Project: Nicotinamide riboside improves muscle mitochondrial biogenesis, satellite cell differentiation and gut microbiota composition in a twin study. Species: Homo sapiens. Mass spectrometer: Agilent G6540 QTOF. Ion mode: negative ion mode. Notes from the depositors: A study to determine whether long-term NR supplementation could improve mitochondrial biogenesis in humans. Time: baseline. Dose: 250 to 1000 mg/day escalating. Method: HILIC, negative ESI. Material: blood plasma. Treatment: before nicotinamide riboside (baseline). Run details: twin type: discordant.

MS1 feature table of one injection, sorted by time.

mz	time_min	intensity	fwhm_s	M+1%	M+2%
841.005	12.09	9.8e2	21	-	-
1087.021	12.09	8.1e2	7	-	-
288.994	12.10	1.3e3	27	-	-
594.999	12.10	1.2e3	6	-	-
903.008	12.10	1.2e3	24	-	-
735.002	12.10	1.2e3	51	-	-
728.997	12.10	1.1e3	18	-	-
707.009	12.10	1.1e3	9	-	-
770.999	12.10	8.2e2	7	-	-
336.989	12.11	1.2e3	4	-	-
242.989	12.11	1.1e3	20	-	-
364.990	12.11	1.1e3	10	-	-
586.998	12.11	1.1e3	9	-	-
795.002	12.11	1.1e3	31	-	-
292.990	12.11	1.1e3	15	-	-
552.992	12.11	1.1e3	6	-	-
519.002	12.11	1.0e3	11	-	-
538.994	12.11	1.0e3	11	-	-
524.998	12.11	1.0e3	18	-	-
290.996	12.11	9.8e2	6	-	-
887.013	12.11	8.7e2	13	-	-
254.990	12.11	8.7e2	5	-	-
931.013	12.11	8.1e2	13	-	-
460.991	12.12	1.1e3	7	-	-
442.997	12.12	1.1e3	4	-	-
641.004	12.12	1.0e3	21	-	-
671.002	12.12	1.0e3	32	-	-
881.008	12.12	8.6e2	9	-	-
246.994	12.12	8.5e2	7	-	-
238.996	12.12	8.0e2	18	-	-
532.995	12.13	1.2e3	13	-	-
727.004	12.14	1.2e3	7	-	-
773.006	12.14	9.8e2	24	-	-
228.992	12.15	1.3e3	80	-	-
719.003	12.15	1.2e3	37	-	-
803.006	12.15	1.1e3	22	-	-
616.994	12.15	1.1e3	6	-	-
745.002	12.15	1.0e3	10	-	-
796.994	12.15	8.7e2	4	-	-
850.995	12.15	8.3e2	4	-	-
887.004	12.15	8.0e2	7	-	-
354.991	12.16	1.2e3	12	-	-
284.993	12.16	8.8e2	6	-	-
709.009	12.16	8.0e2	5	-	-
574.998	12.17	1.3e3	45	-	-
825.004	12.17	1.0e3	29	-	-
250.992	12.17	1.0e3	20	-	-
706.999	12.17	9.8e2	20	-	-
835.009	12.17	9.5e2	12	-	-
879.002	12.17	9.2e2	11	-	-
857.011	12.17	9.2e2	7	-	-
420.995	12.18	1.2e3	19	-	-
380.995	12.18	1.2e3	15	-	-
444.990	12.18	1.2e3	7	-	-
673.001	12.18	1.1e3	11	-	-
773.012	12.18	9.5e2	10	-	-
863.009	12.18	8.3e2	25	-	-
454.997	12.19	1.2e3	26	-	-
666.999	12.19	1.1e3	29	-	-
883.010	12.19	9.5e2	13	-	-
729.010	12.19	8.6e2	4	-	-
623.004	12.19	8.4e2	5	-	-
849.005	12.19	8.2e2	21	-	-
424.993	12.20	1.3e3	16	-	-
676.999	12.20	1.1e3	13	-	-
384.990	12.20	1.1e3	4	-	-
342.995	12.20	1.1e3	6	-	-
246.982	12.20	1.1e3	17	-	-
306.995	12.21	1.2e3	29	-	-
372.999	12.21	1.1e3	4	-	-
675.000	12.21	1.1e3	56	-	-
769.009	12.21	9.3e2	4	-	-
240.991	12.21	9.0e2	23	-	-
248.997	12.21	8.5e2	16	-	-
611.007	12.21	8.3e2	6	-	-
995.005	12.21	8.0e2	28	-	-
392.996	12.22	1.1e3	2	-	-
805.003	12.22	9.0e2	26	-	-
560.994	12.22	8.9e2	4	-	-
937.014	12.23	8.4e2	6	-	-
460.998	12.24	1.2e3	6	-	-
608.993	12.24	9.5e2	6	-	-
352.987	12.24	9.1e2	5	-	-
911.015	12.24	8.6e2	10	-	-
921.004	12.24	8.1e2	8	-	-
1125.013	12.24	8.0e2	15	-	-
652.995	12.25	1.1e3	5	-	-
278.991	12.25	9.6e2	6	-	-
328.995	12.25	9.4e2	12	-	-
863.002	12.25	9.1e2	9	-	-
304.994	12.25	8.6e2	17	-	-
909.005	12.25	8.5e2	21	-	-
476.992	12.26	1.1e3	20	-	-
714.997	12.26	9.5e2	7	-	-
925.003	12.26	9.5e2	46	-	-
751.003	12.26	9.2e2	20	-	-
258.996	12.26	8.8e2	7	-	-
927.008	12.26	8.1e2	29	-	-
508.999	12.27	1.1e3	6	-	-
282.998	12.27	1.1e3	12	-	-
876.998	12.27	1.1e3	11	-	-
772.999	12.27	1.0e3	5	-	-
686.995	12.28	1.0e3	5	-	-
1013.013	12.28	8.3e2	4	-	-
834.998	12.28	8.1e2	6	-	-
703.002	12.29	1.0e3	23	-	-
247.000	12.29	1.0e3	14	-	-
837.009	12.29	1.0e3	21	-	-
543.000	12.29	9.7e2	13	-	-
937.004	12.29	8.4e2	10	-	-
580.997	12.30	1.3e3	4	-	-
759.006	12.30	1.1e3	36	-	-
342.988	12.30	1.1e3	2	-	-
474.989	12.30	9.5e2	6	-	-
584.996	12.32	1.2e3	24	-	-
272.993	12.32	8.6e2	7	-	-
719.009	12.32	8.2e2	7	-	-
405.000	12.33	1.2e3	6	-	-
637.004	12.33	1.1e3	16	-	-
765.004	12.33	1.1e3	43	-	-
384.998	12.34	1.2e3	4	-	-
410.997	12.34	1.1e3	11	-	-
677.007	12.34	1.1e3	9	-	-
690.996	12.34	8.5e2	6	-	-
513.002	12.35	1.2e3	8	-	-
590.995	12.35	1.2e3	21	-	-
364.993	12.35	1.1e3	10	-	-
895.016	12.35	8.5e2	6	-	-
286.991	12.36	1.2e3	4	-	-
597.005	12.36	1.1e3	7	-	-
354.991	12.36	1.0e3	6	-	-
342.994	12.37	1.1e3	7	-	-
760.996	12.37	9.5e2	7	-	-
929.014	12.37	9.4e2	9	-	-
549.001	12.38	1.1e3	14	-	-
290.988	12.38	1.1e3	3	-	-
801.009	12.38	8.3e2	4	-	-
536.996	12.39	1.2e3	9	-	-
841.010	12.39	9.0e2	20	-	-
881.003	12.39	8.7e2	10	-	-
246.996	12.39	8.3e2	5	-	-
672.993	12.40	1.3e3	7	-	-
362.990	12.40	1.1e3	6	-	-
941.005	12.40	9.1e2	21	-	-
831.000	12.41	1.2e3	12	-	-
609.002	12.41	1.1e3	6	-	-
590.989	12.41	1.0e3	5	-	-
496.997	12.41	9.9e2	3	-	-
865.005	12.41	9.0e2	6	-	-
622.995	12.42	1.3e3	15	-	-
282.999	12.42	9.8e2	6	-	-
569.007	12.42	9.3e2	4	-	-
979.006	12.42	8.8e2	6	-	-
370.999	12.43	1.2e3	15	-	-
378.999	12.43	1.2e3	6	-	-
289.000	12.43	8.9e2	7	-	-
344.984	12.44	1.2e3	5	-	-
